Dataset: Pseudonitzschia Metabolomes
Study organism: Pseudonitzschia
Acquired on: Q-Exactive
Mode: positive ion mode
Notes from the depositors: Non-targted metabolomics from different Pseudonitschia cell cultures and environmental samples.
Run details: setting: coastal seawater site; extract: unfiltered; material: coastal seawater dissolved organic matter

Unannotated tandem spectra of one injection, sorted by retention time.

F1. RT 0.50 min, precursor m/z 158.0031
mz,I(rel)
78.9972,83
97.0077,428
106.9920,408
125.0025,999

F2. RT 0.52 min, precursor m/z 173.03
mz,I(rel)
97.0077,43
99.0033,117
122.0193,684
132.0037,195
150.0143,999

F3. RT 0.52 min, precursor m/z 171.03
mz,I(rel)
78.9972,100
97.0077,807
102.0130,32
120.0237,459
130.0080,562
148.0186,999

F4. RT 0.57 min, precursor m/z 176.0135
mz,I(rel)
78.9971,67
97.0075,297
106.9918,521
125.0023,999
130.0076,27
148.0183,40
152.9380,34
158.0027,262
176.0132,77

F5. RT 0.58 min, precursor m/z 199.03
mz,I(rel)
78.9972,41
97.0077,190
106.9920,405
125.0025,999
148.0185,22
158.0030,420
176.0135,279

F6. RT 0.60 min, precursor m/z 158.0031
mz,I(rel)
78.9972,139
97.0077,413
106.9920,527
125.0025,999
158.0030,22

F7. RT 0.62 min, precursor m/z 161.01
mz,I(rel)
78.9972,34
97.0077,198
102.0131,38
120.0237,438
137.9898,999
138.0341,59

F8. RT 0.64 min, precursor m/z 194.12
mz,I(rel)
86.0966,13
107.0493,27
121.0888,17
135.0442,346
150.0918,10
175.1196,7
176.0706,7
176.1069,17
194.1179,999

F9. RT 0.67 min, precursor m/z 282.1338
mz,I(rel)
149.0963,88
151.0755,88
160.0758,31
178.0864,148
191.1067,64
194.1177,108
212.9324,116
222.1126,30
224.0921,139
236.1283,297
240.1232,58
240.9271,49
258.9369,29
282.1336,999

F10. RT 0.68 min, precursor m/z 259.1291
mz,I(rel)
184.0843,129
185.0926,30
194.9664,54
212.0786,31
212.9324,500
213.0876,74
223.1079,45
226.9480,49
230.9431,123
240.9274,140
244.1055,228
247.9581,73
256.9640,74
259.1281,999

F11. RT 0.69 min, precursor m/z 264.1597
mz,I(rel)
178.9713,161
192.0028,25
194.9663,42
196.0969,68
208.9819,27
222.9614,966
233.9613,23
235.9929,52
240.9007,24
240.9716,223
247.9584,80
254.0030,31
256.9636,61
264.1595,999

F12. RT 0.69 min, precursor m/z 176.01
mz,I(rel)
78.9972,50
97.0076,259
106.9919,407
125.0025,999
130.0078,24
148.0185,48
158.0029,221
176.0134,141

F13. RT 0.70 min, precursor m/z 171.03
mz,I(rel)
78.9972,110
88.9080,40
97.0077,804
102.0130,34
120.0237,475
121.9500,22
126.9555,49
129.9346,25
130.0080,572
134.0393,59
144.9661,42
147.0234,32
147.9451,103
148.0185,999

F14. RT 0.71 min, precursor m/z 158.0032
mz,I(rel)
78.9971,161
97.0075,454
106.9918,623
125.0023,999
158.0028,25

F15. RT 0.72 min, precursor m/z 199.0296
mz,I(rel)
78.9972,41
97.0076,191
106.9919,412
125.0025,999
148.0185,23
158.0030,434
176.0134,273

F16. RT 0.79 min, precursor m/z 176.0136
mz,I(rel)
78.9971,50
97.0076,268
106.9919,415
125.0024,999
130.0077,23
148.0184,42
158.0029,250
176.0133,142

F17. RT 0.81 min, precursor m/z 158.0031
mz,I(rel)
78.9972,160
97.0076,437
106.9919,617
125.0024,999
158.0028,25

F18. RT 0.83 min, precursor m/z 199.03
mz,I(rel)
78.9972,29
97.0077,190
106.9920,374
125.0026,999
158.0031,422
168.9747,33
174.9853,30
176.0135,282
184.9695,61
188.9732,23

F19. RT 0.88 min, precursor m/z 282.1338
mz,I(rel)
149.0964,83
151.0755,89
178.0865,144
191.1068,57
194.1180,102
212.9325,45
222.9614,85
224.0922,138
235.9927,80
236.1285,268
240.1230,63
240.9271,28
254.0027,57
282.1340,999

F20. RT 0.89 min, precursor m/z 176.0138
mz,I(rel)
78.9972,55
97.0076,271
106.9919,423
125.0025,999
130.0078,22
148.0185,42
158.0029,235
176.0134,129

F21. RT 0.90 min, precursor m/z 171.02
mz,I(rel)
78.9973,92
97.0077,788
102.0131,31
120.0237,457
126.9555,26
130.0081,554
133.0078,20
144.9662,23
147.0234,166
148.0186,999
161.0391,41
171.0231,84

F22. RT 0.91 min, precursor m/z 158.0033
mz,I(rel)
78.9971,141
97.0076,438
106.9918,594
125.0024,999
158.0028,23

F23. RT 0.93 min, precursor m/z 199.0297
mz,I(rel)
78.9972,34
97.0077,184
106.9920,400
125.0026,999
148.0186,24
158.0031,440
176.0135,292

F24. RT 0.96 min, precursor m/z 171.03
mz,I(rel)
78.9973,84
97.0077,758
102.0131,31
120.0237,445
130.0081,570
133.0077,28
147.0235,34
148.0186,999

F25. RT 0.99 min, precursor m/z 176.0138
mz,I(rel)
78.9972,51
97.0076,265
106.9919,413
125.0025,999
130.0078,21
148.0185,45
158.0029,247
176.0134,145

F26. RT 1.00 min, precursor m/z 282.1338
mz,I(rel)
149.0964,81
151.0756,82
160.0759,34
178.0865,139
191.1066,54
194.1177,94
212.9321,31
222.1129,30
222.9617,39
224.0921,130
235.9929,57
236.1283,275
240.1233,53
282.1337,999

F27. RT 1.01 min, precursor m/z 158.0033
mz,I(rel)
78.9971,138
97.0076,456
106.9918,571
125.0024,999
158.0028,23

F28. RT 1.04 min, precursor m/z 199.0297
mz,I(rel)
78.9972,37
97.0077,188
106.9920,414
125.0026,999
148.0186,23
158.0030,440
176.0135,288

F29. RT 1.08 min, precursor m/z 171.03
mz,I(rel)
78.9972,87
97.0077,756
102.0131,29
120.0237,440
130.0080,548
140.1072,23
148.0186,999

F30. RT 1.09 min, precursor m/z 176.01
mz,I(rel)
78.9971,48
97.0076,268
106.9919,414
125.0024,999
130.0078,22
148.0184,42
158.0029,239
176.0134,142

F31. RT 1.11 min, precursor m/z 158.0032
mz,I(rel)
78.9972,132
97.0076,472
106.9919,586
125.0024,999
158.0029,23

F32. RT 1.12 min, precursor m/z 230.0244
mz,I(rel)
86.0967,23
97.0078,29
111.0234,136
121.0077,173
139.0183,324
163.0184,30
164.9976,25
179.0133,97
188.9974,55
192.9925,23
207.0083,999
230.0243,26

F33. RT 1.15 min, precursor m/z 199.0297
mz,I(rel)
78.9972,33
97.0077,185
106.9920,400
125.0026,999
148.0186,23
158.0031,447
176.0135,306

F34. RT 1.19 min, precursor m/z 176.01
mz,I(rel)
78.9972,46
97.0076,255
106.9919,402
125.0024,999
130.0078,22
148.0184,40
158.0029,231
176.0134,145

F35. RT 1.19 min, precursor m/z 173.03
mz,I(rel)
90.9033,24
97.0077,29
99.0033,105
122.0194,615
132.0037,188
149.9407,65
150.0144,999

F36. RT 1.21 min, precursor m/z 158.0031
mz,I(rel)
78.9972,127
97.0076,455
106.9918,544
125.0024,999
158.0028,23

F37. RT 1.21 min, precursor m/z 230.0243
mz,I(rel)
86.0966,21
97.0077,27
111.0234,119
121.0077,161
139.0183,338
163.0183,41
179.0133,93
188.9976,53
192.9923,23
207.0083,999
230.0242,23

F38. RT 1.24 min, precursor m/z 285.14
mz,I(rel)
186.1003,182
197.0925,182
226.1320,67
228.0871,70
230.0904,103
233.1286,44
235.1443,54
241.0819,92
245.1135,999
248.1523,63
251.1393,61
270.1215,87
281.1858,203
285.1442,772

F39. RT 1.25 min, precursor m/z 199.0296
mz,I(rel)
78.9972,34
97.0077,187
106.9920,400
125.0026,999
148.0186,22
158.0031,448
176.0136,292

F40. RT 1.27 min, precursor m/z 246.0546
mz,I(rel)
95.0605,194
97.0761,55
109.0762,45
111.0554,140
138.1028,299
152.0822,61
159.0228,39
161.0392,36
200.0491,594
205.0290,110
218.0597,38
222.9324,35
223.0396,71
246.0546,999

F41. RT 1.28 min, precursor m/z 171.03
mz,I(rel)
78.9973,89
97.0078,761
102.0131,27
120.0238,433
130.0081,560
148.0187,999

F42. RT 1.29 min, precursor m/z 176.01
mz,I(rel)
78.9972,50
97.0077,263
106.9920,400
125.0025,999
130.0079,22
148.0185,41
158.0030,236
176.0135,149

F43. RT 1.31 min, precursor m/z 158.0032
mz,I(rel)
78.9971,124
97.0076,467
106.9918,546
125.0024,999
158.0028,21

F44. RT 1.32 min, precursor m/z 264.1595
mz,I(rel)
144.0656,30
178.9714,88
192.0027,24
194.9659,18
196.0971,34
201.1236,29
202.1261,19
222.9615,576
235.9931,50
240.9719,145
247.9591,32
254.0042,30
256.9644,34
264.1595,999

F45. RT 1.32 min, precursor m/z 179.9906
mz,I(rel)
86.0966,52
134.0965,39
152.0708,30
156.9745,56
156.9871,163
162.0915,134
174.9851,999

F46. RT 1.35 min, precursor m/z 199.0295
mz,I(rel)
78.9972,33
97.0077,188
106.9920,392
125.0026,999
148.0186,22
158.0031,446
176.0135,288
188.9732,21

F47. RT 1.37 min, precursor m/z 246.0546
mz,I(rel)
88.0395,22
94.0288,21
95.0605,180
97.0762,51
109.0762,42
111.0554,133
135.0793,32
138.1027,307
152.0820,57
159.0226,25
200.0490,575
218.0599,32
222.9325,26
246.0545,999

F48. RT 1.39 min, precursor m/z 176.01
mz,I(rel)
78.9972,51
97.0076,260
106.9919,399
125.0025,999
130.0078,21
148.0185,42
158.0029,239
176.0134,155

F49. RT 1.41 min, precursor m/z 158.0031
mz,I(rel)
78.9972,125
97.0076,460
106.9919,541
125.0024,999
158.0028,22

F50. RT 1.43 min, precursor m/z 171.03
mz,I(rel)
78.9973,91
97.0077,748
102.0130,29
120.0237,432
130.0081,564
148.0186,999

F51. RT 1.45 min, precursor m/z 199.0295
mz,I(rel)
78.9972,31
97.0077,187
106.9920,392
125.0026,999
148.0186,22
158.0031,434
175.9846,24
176.0136,304
188.9731,21

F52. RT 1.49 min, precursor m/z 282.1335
mz,I(rel)
120.0809,104
149.0962,81
151.0757,75
152.1073,88
178.0865,125
191.1068,52
194.1175,90
224.0922,116
235.9928,45
236.0504,58
236.1284,270
240.1236,45
254.0610,63
282.1342,999

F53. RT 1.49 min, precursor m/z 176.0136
mz,I(rel)
78.9972,50
97.0077,255
106.9920,392
125.0025,999
130.0079,21
148.0186,43
158.0030,239
176.0135,153

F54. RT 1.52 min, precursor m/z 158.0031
mz,I(rel)
78.9972,120
97.0076,452
106.9919,524
125.0024,999
158.0029,22

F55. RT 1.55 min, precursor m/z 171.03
mz,I(rel)
78.9973,93
89.0711,23
97.0077,774
102.0129,31
120.0237,451
130.0081,547
148.0186,999

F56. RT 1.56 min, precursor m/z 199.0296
mz,I(rel)
78.9973,34
97.0077,193
106.9920,399
125.0026,999
148.0187,21
158.0031,443
175.9847,23
176.0136,300
188.9733,24

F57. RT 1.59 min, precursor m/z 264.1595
mz,I(rel)
178.9713,92
180.1381,19
181.1462,21
192.0029,20
196.0970,148
201.1238,20
222.9613,556
235.9930,43
240.9717,138
246.1114,19
247.9589,18
254.0030,26
256.9629,19
264.1595,999

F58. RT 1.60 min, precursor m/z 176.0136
mz,I(rel)
78.9972,51
97.0077,260
106.9920,395
125.0025,999
130.0079,21
148.0186,42
158.0030,234
176.0135,150

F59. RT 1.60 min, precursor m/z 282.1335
mz,I(rel)
105.0701,22
132.0809,22
149.0963,75
151.0756,83
160.0760,33
178.0865,139
191.1069,51
194.1178,103
222.1122,28
224.0920,122
236.1284,300
240.1233,60
264.1213,27
282.1337,999

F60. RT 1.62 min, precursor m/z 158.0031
mz,I(rel)
78.9971,108
97.0076,450
106.9918,503
125.0024,999
158.0028,22

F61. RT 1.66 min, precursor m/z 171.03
mz,I(rel)
78.9973,81
89.0712,23
97.0078,753
102.0131,25
120.0238,425
130.0081,554
148.0187,999

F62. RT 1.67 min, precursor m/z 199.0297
mz,I(rel)
78.9973,34
97.0078,181
106.9921,395
125.0027,999
148.0189,20
158.0033,435
175.9850,21
176.0137,291
188.9735,26

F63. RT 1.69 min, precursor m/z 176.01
mz,I(rel)
78.9972,48
97.0077,251
106.9920,394
125.0026,999
130.0079,22
148.0186,40
158.0031,235
176.0136,151

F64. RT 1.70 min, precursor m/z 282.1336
mz,I(rel)
105.0701,26
132.0809,25
149.0964,91
151.0757,90
160.0759,31
178.0866,150
191.1069,60
194.1179,105
218.1179,22
222.1127,33
224.0923,129
236.1285,298
240.1236,58
282.1337,999

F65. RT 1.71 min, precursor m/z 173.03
mz,I(rel)
97.0078,28
99.0034,114
122.0194,644
132.0038,197
149.9408,48
150.0145,999
173.0299,21

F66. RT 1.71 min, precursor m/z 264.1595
mz,I(rel)
178.9715,96
180.1385,19
181.1458,24
192.0032,23
194.9661,25
196.0972,113
222.9615,614
235.9927,50
240.9720,128
246.1107,25
247.9586,13
254.0042,29
256.9638,18
264.1597,999

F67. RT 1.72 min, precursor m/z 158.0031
mz,I(rel)
78.9972,115
97.0076,456
106.9919,514
125.0024,999
158.0029,21

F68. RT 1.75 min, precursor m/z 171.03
mz,I(rel)
78.9973,79
89.0711,21
97.0078,737
102.0131,27
120.0238,438
126.0915,23
130.0081,545
148.0187,999
154.1226,25

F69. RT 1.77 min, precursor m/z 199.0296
mz,I(rel)
78.9973,33
97.0078,190
106.9921,394
125.0027,999
148.0188,22
158.0032,450
175.9848,21
176.0137,296
188.9732,24

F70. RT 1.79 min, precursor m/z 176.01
mz,I(rel)
78.9972,49
97.0077,258
106.9920,393
125.0026,999
130.0079,21
148.0186,42
158.0031,235
176.0135,149

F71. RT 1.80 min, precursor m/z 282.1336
mz,I(rel)
132.0809,24
149.0964,78
151.0756,88
160.0760,38
176.1071,24
178.0865,150
191.1068,57
194.1179,114
218.1180,25
222.1125,29
224.0922,137
236.1285,309
240.1234,59
282.1336,999

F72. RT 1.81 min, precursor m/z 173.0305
mz,I(rel)
97.0077,27
99.0033,103
122.0194,619
132.0037,190
149.9407,40
150.0144,999

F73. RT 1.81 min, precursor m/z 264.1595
mz,I(rel)
82.0654,11
178.9715,64
180.1384,22
181.1462,30
192.0029,12
194.9665,15
196.0972,132
222.9615,398
235.9931,32
240.9719,95
246.1119,21
246.1501,13
254.0029,18
264.1597,999

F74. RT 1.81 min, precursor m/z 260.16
mz,I(rel)
80.0497,47
83.0606,328
84.0446,309
86.0966,423
101.0712,54
129.0659,55
132.1021,375
143.1182,74
196.1449,168
197.1287,496
208.9553,52
236.9500,70
242.1504,999
243.1343,394

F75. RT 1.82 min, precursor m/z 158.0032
mz,I(rel)
78.9972,106
97.0076,475
106.9919,519
125.0024,999
158.0028,22

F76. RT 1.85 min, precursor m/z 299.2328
mz,I(rel)
84.0809,58
112.0759,175
114.0916,984
131.1182,555
138.1278,101
165.0545,50
166.0585,31
197.1651,249
215.1761,371
281.1129,67
281.1448,23
281.2206,63
299.2327,999

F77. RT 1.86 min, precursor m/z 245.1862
mz,I(rel)
83.0859,36
86.0967,46
100.1122,874
117.1389,79
120.0811,24
140.1071,66
142.0502,28
186.1002,176
209.0928,25
209.1652,228
210.1488,37
227.1757,101
230.0900,110
245.1864,999

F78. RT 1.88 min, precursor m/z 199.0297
mz,I(rel)
78.9973,28
97.0078,174
106.9921,387
125.0027,999
148.0187,22
158.0032,449
176.0137,305
188.9733,21

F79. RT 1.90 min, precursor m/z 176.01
mz,I(rel)
78.9973,51
97.0077,256
106.9920,387
125.0026,999
130.0080,21
148.0187,40
158.0031,236
176.0136,158

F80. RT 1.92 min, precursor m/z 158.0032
mz,I(rel)
78.9972,94
97.0076,439
106.9919,483
125.0024,999
158.0029,21

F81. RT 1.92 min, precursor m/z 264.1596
mz,I(rel)
178.9714,41
180.1388,19
181.1466,32
192.0031,8
196.0972,132
218.1184,13
222.9616,280
235.9936,16
236.1289,7
240.9719,68
246.1118,50
246.1513,8
254.0039,12
264.1597,999

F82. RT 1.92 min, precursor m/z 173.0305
mz,I(rel)
97.0078,30
99.0034,108
122.0194,635
132.0037,192
149.9407,30
150.0144,999

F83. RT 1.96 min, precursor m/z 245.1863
mz,I(rel)
83.0858,44
100.1122,941
111.0443,21
117.1389,71
186.1005,57
209.1653,237
210.1492,42
227.1760,101
230.0900,40
245.1864,999

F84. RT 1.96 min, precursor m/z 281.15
mz,I(rel)
91.0542,19
123.0794,32
136.0760,384
165.0553,56
182.0815,115
215.1397,22
235.1090,25
235.1437,21
236.0923,20
245.1291,243
263.1027,55
263.1389,190
264.0872,26
281.1495,999

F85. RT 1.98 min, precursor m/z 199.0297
mz,I(rel)
78.9973,32
97.0077,184
106.9921,389
125.0027,999
148.0188,21
158.0032,440
176.0137,303
188.9733,22

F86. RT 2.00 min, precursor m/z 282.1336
mz,I(rel)
105.0700,25
132.0809,24
149.0963,101
151.0756,100
160.0759,32
178.0865,150
191.1068,72
194.1178,114
218.1181,24
222.1128,31
224.0922,147
236.1284,308
240.1233,64
282.1335,999

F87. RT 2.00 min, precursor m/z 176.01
mz,I(rel)
78.9973,48
97.0077,253
106.9920,385
125.0026,999
130.0079,20
148.0186,44
158.0031,244
176.0136,155

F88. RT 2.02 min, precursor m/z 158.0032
mz,I(rel)
78.9972,105
97.0076,456
106.9919,484
125.0024,999
158.0029,22

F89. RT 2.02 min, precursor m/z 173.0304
mz,I(rel)
97.0077,28
99.0034,106
122.0194,614
132.0037,189
149.9408,25
150.0144,999

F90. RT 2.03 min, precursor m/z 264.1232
mz,I(rel)
178.9715,131
194.9662,36
200.1070,22
201.1235,65
202.1258,37
203.0939,28
218.1185,59
222.1135,25
222.9615,999
235.9925,65
240.9720,245
246.1123,215
254.0037,43
264.1236,870

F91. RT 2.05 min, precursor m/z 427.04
mz,I(rel)
197.0549,18
212.0558,42
223.1088,18
239.1034,34
244.0814,39
269.1135,519
271.1291,234
285.1086,43
299.1230,81
363.1096,18
391.1070,37
409.0781,28
409.1238,19
427.0370,999
